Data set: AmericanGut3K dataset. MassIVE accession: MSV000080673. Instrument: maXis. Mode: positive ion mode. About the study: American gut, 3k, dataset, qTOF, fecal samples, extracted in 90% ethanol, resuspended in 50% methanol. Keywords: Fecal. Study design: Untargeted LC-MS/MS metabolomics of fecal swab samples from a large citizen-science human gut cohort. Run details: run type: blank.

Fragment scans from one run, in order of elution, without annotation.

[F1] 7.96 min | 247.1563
strong (>30%): 124.087
medium (5-30%): 125.091 165.113 184.176 189.091 206.135 221.146
weak (<5%): 80.946

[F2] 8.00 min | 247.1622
strong (>30%): 124.087
medium (5-30%): 107.057 125.086 148.087 149.090 189.118 206.140 247.163
weak (<5%): 107.962 225.085

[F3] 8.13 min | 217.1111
strong (>30%): 118.089

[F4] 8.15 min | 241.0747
strong (>30%): 85.102
medium (5-30%): 131.065

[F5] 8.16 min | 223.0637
strong (>30%): 119.043 149.135 155.971 174.998 178.965 191.000 200.973 207.039 209.012 210.021 223.062
medium (5-30%): 163.092

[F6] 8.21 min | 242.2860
strong (>30%): 242.285
medium (5-30%): 85.103
weak (<5%): 111.118 123.119 201.117 201.867 224.096 240.228

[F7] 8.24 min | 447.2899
strong (>30%): 187.038 445.239 447.286
medium (5-30%): 139.092 163.072 165.092 181.050 188.042 189.088 205.044 205.124 240.147 245.076 286.131 359.034 413.726 429.345 445.165 445.303 445.362
weak (<5%): 239.149 259.169

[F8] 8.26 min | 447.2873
strong (>30%): 447.287
medium (5-30%): 181.046 187.036 428.370 429.377 445.238
weak (<5%): 99.117 165.091 173.065 188.084 374.384 390.245 399.238 401.261 430.379 445.123 445.408

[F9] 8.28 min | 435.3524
strong (>30%): 98.984
medium (5-30%): 116.994 121.087 191.120 196.980 197.012 198.984 200.989 213.013 229.002 248.995 267.092 294.212 301.198 357.227 367.179 402.084 433.298 435.352
weak (<5%): 165.058 193.085 214.983

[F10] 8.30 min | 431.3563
strong (>30%): 165.090 167.069 429.288 431.352
medium (5-30%): 99.119 123.043 137.060 141.127 150.070 151.076 164.990 166.096 168.073 180.913 197.010 210.992 213.010 228.998 247.011 279.107 319.229 429.370

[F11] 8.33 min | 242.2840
strong (>30%): 242.286
medium (5-30%): 85.100 199.946
weak (<5%): 169.866 203.881

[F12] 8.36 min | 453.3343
strong (>30%): 187.037 453.337
medium (5-30%): 166.125 180.005 184.107 197.024 229.198 239.148 255.235 257.143 270.312 379.239 404.841 409.421 413.262 433.313 435.354 436.404 436.438 437.419 437.439 451.349

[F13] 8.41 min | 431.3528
strong (>30%): 431.356
medium (5-30%): 98.984 151.075 165.054 165.091 167.070 178.999 180.979 193.083 194.999 203.111 213.006 217.114 221.108 229.005 247.021 405.375 414.344 429.287 429.372
weak (<5%): 193.034 213.167

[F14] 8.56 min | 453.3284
strong (>30%): 187.038 453.333
medium (5-30%): 98.986 125.060 137.011 188.033 205.047 267.177 291.834 302.200 393.208
weak (<5%): 121.062 334.238 334.873 373.289 417.172 433.318 434.997 435.203 450.196

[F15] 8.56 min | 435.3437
strong (>30%): 98.984
medium (5-30%): 168.077 196.979 197.010 213.009 247.017 267.180 433.298
weak (<5%): 116.994 121.028 134.101 135.009 167.072 178.999 180.980 186.105 199.175 214.985 215.011 266.179 277.172 433.343

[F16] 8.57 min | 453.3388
strong (>30%): 187.035 453.335
medium (5-30%): 98.986 190.899 205.050 284.815
weak (<5%): 87.043 90.977 127.000 188.041 189.037 228.229 236.244 273.206 285.809 298.795 327.349 354.834 386.938 417.375 432.344 451.158

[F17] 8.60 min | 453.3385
strong (>30%): 187.038 453.337
medium (5-30%): 117.092 169.173 170.150 185.160 188.189 205.049 310.288 424.166
weak (<5%): 166.057 187.177 301.098 307.832 331.203 355.233 371.303 417.068 435.304 451.307 451.399 451.726

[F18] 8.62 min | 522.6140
strong (>30%): 100.085 150.034 190.902 192.182 225.024 228.204 232.917 282.280 289.296 290.825 298.354 310.804 348.269 361.035 390.226 416.033 431.070 509.428 520.317 520.521 520.582 520.687

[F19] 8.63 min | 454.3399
strong (>30%): 187.036 454.338
medium (5-30%): 133.089 155.020 168.107 176.889 188.042 205.052 206.052 215.174 262.208 275.102 435.360 451.330 451.433 452.220 452.372 452.524
weak (<5%): 118.996 154.097 215.021 284.799

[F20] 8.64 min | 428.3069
strong (>30%): 165.090 167.072 428.306
medium (5-30%): 95.084 123.076 135.081 137.063 162.095 164.982 173.096 175.114 179.108 184.132 201.134 207.100 220.144 247.010 253.025 273.195 333.240 336.321 353.227

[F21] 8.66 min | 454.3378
strong (>30%): 187.038
medium (5-30%): 188.040 454.337
weak (<5%): 205.040 259.132 282.277 303.165 389.367 392.730 407.042 411.262 413.275 415.389 447.323 452.222 452.521

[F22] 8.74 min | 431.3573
strong (>30%): 167.071 431.352
medium (5-30%): 151.076 165.058 165.086 180.985 193.086 207.100 229.003 429.326
weak (<5%): 98.983 152.080 179.002 179.108 194.999 205.122 213.004 221.116 231.018 287.201 429.280 429.371

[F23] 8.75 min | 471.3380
strong (>30%): 471.331
medium (5-30%): 95.084 151.077 155.105 203.035 213.005 214.989 240.149 284.815 425.295 427.337 428.348 431.332 454.193 468.342 468.538 469.232 469.328
weak (<5%): 289.220

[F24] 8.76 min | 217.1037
strong (>30%): 217.103
medium (5-30%): 81.072 202.121
weak (<5%): 182.917

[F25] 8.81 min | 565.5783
strong (>30%): 282.281 310.321 327.336
medium (5-30%): 76.076 155.093 162.048 249.131 251.133 283.279 297.271 298.292 299.310 309.332 311.308 382.242 395.239 423.186 552.549 563.215 563.294 563.331 563.372

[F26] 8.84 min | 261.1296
strong (>30%): 261.130
medium (5-30%): 181.071 209.881 255.937 257.889
weak (<5%): 178.906 219.089

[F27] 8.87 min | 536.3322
strong (>30%): 282.279
medium (5-30%): 82.944 102.128 117.086 141.167 223.068 253.043 263.056 283.090 283.280 284.296 296.261 299.318 363.179 365.158 366.155 377.185 474.320 477.302 478.305 534.353 534.565

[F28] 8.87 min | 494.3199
strong (>30%): 187.037 453.334 454.338
medium (5-30%): 87.042 98.983 123.082 136.064 189.160 203.141 229.872 251.054 257.985 356.167 397.343 434.353 436.475 451.325 475.291 475.438 491.278 492.437 492.558

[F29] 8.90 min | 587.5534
strong (>30%): 87.044 587.546
medium (5-30%): 80.950 81.029 115.114 212.915 214.988 245.938 251.085 267.946 291.076 369.064 443.326 484.270 490.126 495.987 497.001 526.227 550.418 558.013 584.702 586.045

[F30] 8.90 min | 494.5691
strong (>30%): 187.035 453.338 494.568
medium (5-30%): 98.984 111.111 146.913 158.965 181.990 188.037 203.111 205.045 230.105 233.153 267.259 269.033 421.197 434.410 454.331 455.335 491.518 492.056 492.547

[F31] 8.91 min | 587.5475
strong (>30%): 587.553
medium (5-30%): 110.076 174.188 203.032 267.939 441.352 455.988 557.956 558.002 558.027 584.402 584.553 585.091 585.439
weak (<5%): 149.134 214.995 288.999 301.277 411.987 496.002 584.514 584.940

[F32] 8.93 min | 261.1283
strong (>30%): 261.132
medium (5-30%): 117.067 231.030

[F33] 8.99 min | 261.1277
strong (>30%): 261.130
medium (5-30%): 190.867 206.092 217.077 220.043 220.874 227.148 235.088

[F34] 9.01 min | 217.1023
strong (>30%): 217.105
medium (5-30%): 90.973 126.971 215.134

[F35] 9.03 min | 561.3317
strong (>30%): 282.278 310.312
medium (5-30%): 165.092 281.298 283.282 299.305 309.328 327.334 515.315 559.377 559.508 561.326
weak (<5%): 168.081 215.146 227.816 233.172 273.775 311.313 395.100 439.762 469.310 558.490

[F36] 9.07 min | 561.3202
strong (>30%): 282.281 310.310
medium (5-30%): 281.292 299.318 311.314 327.336 559.381 559.536 561.322
weak (<5%): 78.919 90.982 116.081 130.924 131.161 165.088 175.131 215.152 217.136 309.320 310.263 380.726 457.282

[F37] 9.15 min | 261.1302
strong (>30%): 261.128
medium (5-30%): 162.068 179.070 190.874 259.113
weak (<5%): 153.086

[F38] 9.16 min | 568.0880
strong (>30%): 282.280 310.311 311.318 565.567 566.573
medium (5-30%): 233.173 281.297 283.284 299.306 309.333 327.336 328.336
weak (<5%): 117.091 159.140 175.129 282.241 283.255 294.328 300.319 309.299 507.355 565.337

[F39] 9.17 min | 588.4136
strong (>30%): 81.025 102.128 117.093 135.121 149.121 175.133 215.143 233.179 247.790 252.933 271.113 291.232 302.209 310.316 351.971 383.262 398.738 433.358 558.035 585.924 586.047 586.516

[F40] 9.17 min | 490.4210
strong (>30%): 187.037 453.334 487.361
medium (5-30%): 98.987 171.021 191.079 205.049 205.098 229.176 232.133 283.249 284.814 302.824 321.246 340.281 421.162 431.196 431.338 433.342 450.135 454.342 488.359

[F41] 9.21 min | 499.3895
strong (>30%): 431.349
medium (5-30%): 87.044 111.118 137.141 151.077 165.043 165.063 167.069 173.005 175.134 179.071 187.038 188.040 203.109 207.102 217.125 295.228 297.151 361.278 455.341 497.267 497.306

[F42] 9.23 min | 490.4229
strong (>30%): 187.037 453.333 487.363
medium (5-30%): 188.040 205.047 431.353 454.341 488.372
weak (<5%): 101.067 118.100 151.099 167.075 187.948 206.044 281.907 346.981 356.699 370.020 449.491 453.256 457.230 467.921

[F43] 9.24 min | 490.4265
strong (>30%): 187.036 453.334
medium (5-30%): 102.121 205.051 454.349 487.311 487.369 488.373
weak (<5%): 121.101 151.037 176.150 181.075 206.044 293.191 309.073 320.086 432.351 453.238 453.274 453.401 488.267 488.422

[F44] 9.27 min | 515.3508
strong (>30%): 515.354
medium (5-30%): 84.079 86.097 87.041 117.093 119.090 133.086 134.119 165.070 165.094 167.076 174.107 188.910 289.836 302.241 344.010 431.349 453.341 475.263 494.299 512.518 512.820

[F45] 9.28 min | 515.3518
strong (>30%): 515.354
medium (5-30%): 88.112 109.067 109.099 117.095 167.068 177.132 180.875 190.894 208.910 210.910 283.267 308.848 455.340 469.331 475.284 488.325 512.389 512.456 513.415
weak (<5%): 169.919 358.989

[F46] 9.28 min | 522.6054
strong (>30%): 190.902 522.598
medium (5-30%): 108.083 208.915
weak (<5%): 102.130 149.044 151.068 175.132 186.200 188.905 191.897 199.159 221.064 227.198 264.089 265.023 269.274 311.841 396.023 403.287 422.858 520.347

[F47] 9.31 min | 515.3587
strong (>30%): 515.353
medium (5-30%): 81.029 88.107 98.986 131.040 158.126 165.093 167.076 176.966 180.083 190.902 207.099 215.089 235.120 250.888 259.135 286.290 309.841 332.164 430.338 512.408 513.360

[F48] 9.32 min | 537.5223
strong (>30%): 282.281
medium (5-30%): 175.142 190.906 215.149 254.255 280.262 281.291 283.249 283.285 285.008 299.270 299.302 337.138 355.071 426.972 450.366 507.271 520.388 535.376
weak (<5%): 157.101 165.094 215.973

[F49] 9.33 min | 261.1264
strong (>30%): 84.083 90.980 168.064 208.885 210.912 217.875 220.145 232.032 233.073 234.082 236.877 242.134 246.048 259.113

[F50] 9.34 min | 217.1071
strong (>30%): 217.105
medium (5-30%): 135.084 163.103
weak (<5%): 181.122

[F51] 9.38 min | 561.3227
strong (>30%): 282.283 310.311 559.377 561.322
medium (5-30%): 124.077 125.130 193.121 201.969 223.068 248.772 261.220 265.996 273.696 278.273 284.292 299.304 309.328 327.330 359.332 515.313 558.424 559.517

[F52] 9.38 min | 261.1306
strong (>30%): 261.131
medium (5-30%): 205.074 213.887
weak (<5%): 231.030 246.061

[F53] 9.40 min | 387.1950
strong (>30%): 385.255 385.296
medium (5-30%): 121.102 183.064 205.092 207.161 218.984 221.066 225.111 232.208 243.192 280.263 283.159 285.110 330.213 339.149 339.384 341.184 367.208 382.026 385.078 385.175

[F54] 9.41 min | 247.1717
strong (>30%): 124.086
medium (5-30%): 83.060 125.090 148.087 165.111 166.109 189.112 206.138

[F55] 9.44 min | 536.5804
strong (>30%): 282.279 536.578
medium (5-30%): 88.112 109.090 118.083 166.064 226.039 244.157 251.127 268.097 280.265 281.293 283.283 289.203 296.243 298.265 299.299 300.313 318.975 371.114 406.722 511.356

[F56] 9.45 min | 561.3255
strong (>30%): 559.377 561.327
medium (5-30%): 85.047 89.062 189.091 196.178 213.078 226.066 280.258 282.065 282.279 291.217 299.307 309.325 310.306 311.318 504.369 515.313 516.320 558.275 558.343 559.132

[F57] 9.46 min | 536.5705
strong (>30%): 282.279 536.576
medium (5-30%): 97.100 109.103 140.904 158.887 265.164 266.248 278.922 281.078 283.281 298.276 299.058 299.304 357.086 371.160 372.100 477.306 507.825 520.513 533.389 534.568

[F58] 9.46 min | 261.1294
strong (>30%): 261.130
medium (5-30%): 185.186 189.092 208.883 215.892 218.085 219.093 231.021 236.875
weak (<5%): 164.109 244.168

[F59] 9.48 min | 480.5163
strong (>30%): 480.521
medium (5-30%): 85.100 87.044 101.065 102.128 123.114 132.099 133.085 135.083 145.082 228.233 243.237 256.265 259.246 269.027 280.981 283.184 298.156 320.048 323.292 421.212 465.375

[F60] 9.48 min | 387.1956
strong (>30%): 201.059 283.154 338.340 341.185 342.221 385.197 385.259
medium (5-30%): 161.080 220.867 285.811 295.200 339.339
